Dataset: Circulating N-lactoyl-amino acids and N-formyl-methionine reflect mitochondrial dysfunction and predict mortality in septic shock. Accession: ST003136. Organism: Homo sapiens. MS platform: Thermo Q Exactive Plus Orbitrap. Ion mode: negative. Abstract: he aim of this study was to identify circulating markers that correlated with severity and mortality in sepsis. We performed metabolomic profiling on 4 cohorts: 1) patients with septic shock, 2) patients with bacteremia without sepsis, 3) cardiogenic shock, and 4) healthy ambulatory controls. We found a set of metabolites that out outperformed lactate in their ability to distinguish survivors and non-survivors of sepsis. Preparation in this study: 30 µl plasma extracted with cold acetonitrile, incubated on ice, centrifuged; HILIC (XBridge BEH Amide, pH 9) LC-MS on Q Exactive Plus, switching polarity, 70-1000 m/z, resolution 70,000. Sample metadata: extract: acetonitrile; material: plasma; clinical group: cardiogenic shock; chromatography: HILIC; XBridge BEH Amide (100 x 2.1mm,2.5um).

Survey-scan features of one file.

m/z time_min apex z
163.061 4.64 5.1e5 -
157.025 4.64 4.6e5 -
215.104 4.64 4.4e5 -
113.036 4.64 2.5e5 -
351.104 4.64 1.8e5 -
301.060 4.64 1.5e5 -
127.051 4.64 1.3e5 -
99.020 4.64 1.1e5 -
113.061 4.64 7.8e4 -
322.114 4.64 6.6e4 -
197.082 4.64 4.1e4 -
99.007 4.66 5.3e5 -
339.110 4.66 4.0e5 1
181.009 4.66 3.1e5 -
283.030 4.66 2.9e5 -
296.099 4.66 2.6e5 -
94.981 4.66 2.2e5 -
180.059 4.66 1.9e5 -
246.981 4.66 1.6e5 -
100.986 4.66 1.5e5 -
173.057 4.66 1.3e5 -
338.114 4.66 1.1e5 -
151.013 4.66 9.9e4 -
178.072 4.66 9.6e4 -
282.083 4.66 9.2e4 -
377.168 4.66 9.0e4 -
164.978 4.66 7.6e4 -
282.033 4.66 7.4e4 -
142.996 4.66 5.8e4 -
337.095 4.66 5.3e4 -
144.975 4.66 5.2e4 -
332.145 4.66 5.2e4 -
217.119 4.66 4.7e4 -
76.970 4.66 4.1e4 -
205.052 4.66 4.1e4 -
71.014 4.68 5.1e5 -
198.114 4.68 3.4e5 -
375.152 4.68 2.3e5 -
153.017 4.68 1.6e5 -
326.125 4.68 1.6e5 -
141.067 4.68 1.3e5 -
210.077 4.68 1.1e5 -
543.281 4.68 9.1e4 -
173.082 4.68 7.4e4 -
236.065 4.68 7.2e4 -
182.989 4.68 6.7e4 -
291.109 4.68 4.2e4 -
250.075 4.68 4.0e4 -
643.335 4.68 3.8e4 -
213.113 4.70 1.7e5 -
361.081 4.70 7.3e4 -
225.088 4.70 6.9e4 -
89.028 4.70 4.6e4 -
339.056 4.72 6.8e5 1
204.014 4.72 6.2e5 1
264.035 4.72 4.9e5 -
239.991 4.72 2.0e5 -
338.060 4.72 1.9e5 -
266.014 4.72 1.7e5 -
286.017 4.72 1.6e5 -
469.056 4.72 1.6e5 -
269.060 4.72 1.2e5 -
244.006 4.72 9.8e4 -
346.038 4.72 9.3e4 -
409.035 4.72 8.7e4 -
247.040 4.72 8.1e4 -
241.988 4.72 7.7e4 -
362.096 4.72 7.4e4 -
173.093 4.72 5.1e4 -
221.053 4.72 4.2e4 -
142.087 4.74 3.7e5 -
245.043 4.74 2.2e5 -
226.058 4.74 2.2e5 -
111.031 4.74 1.9e5 -
189.077 4.74 1.4e5 -
283.078 4.74 9.1e4 -
199.098 4.74 8.7e4 -
267.010 4.74 6.6e4 -
222.135 4.76 1.0e6 1
624.339 4.76 3.4e5 1
673.192 4.76 3.3e5 -
397.116 4.76 2.7e5 -
201.113 4.76 2.2e5 -
403.122 4.76 2.0e5 -
343.187 4.76 1.5e5 -
182.058 4.76 1.2e5 -
608.048 4.76 1.2e5 -
332.080 4.76 8.8e4 -
396.119 4.76 6.9e4 -
646.321 4.76 6.8e4 -
327.068 4.76 6.1e4 -
158.989 4.76 3.8e4 -
592.074 4.78 8.1e5 1
385.088 4.78 7.1e5 1
356.099 4.78 6.9e5 1
214.102 4.78 4.2e5 -
403.027 4.78 3.0e5 -
211.001 4.78 2.3e5 -
322.065 4.78 2.3e5 -
383.123 4.78 2.0e5 -
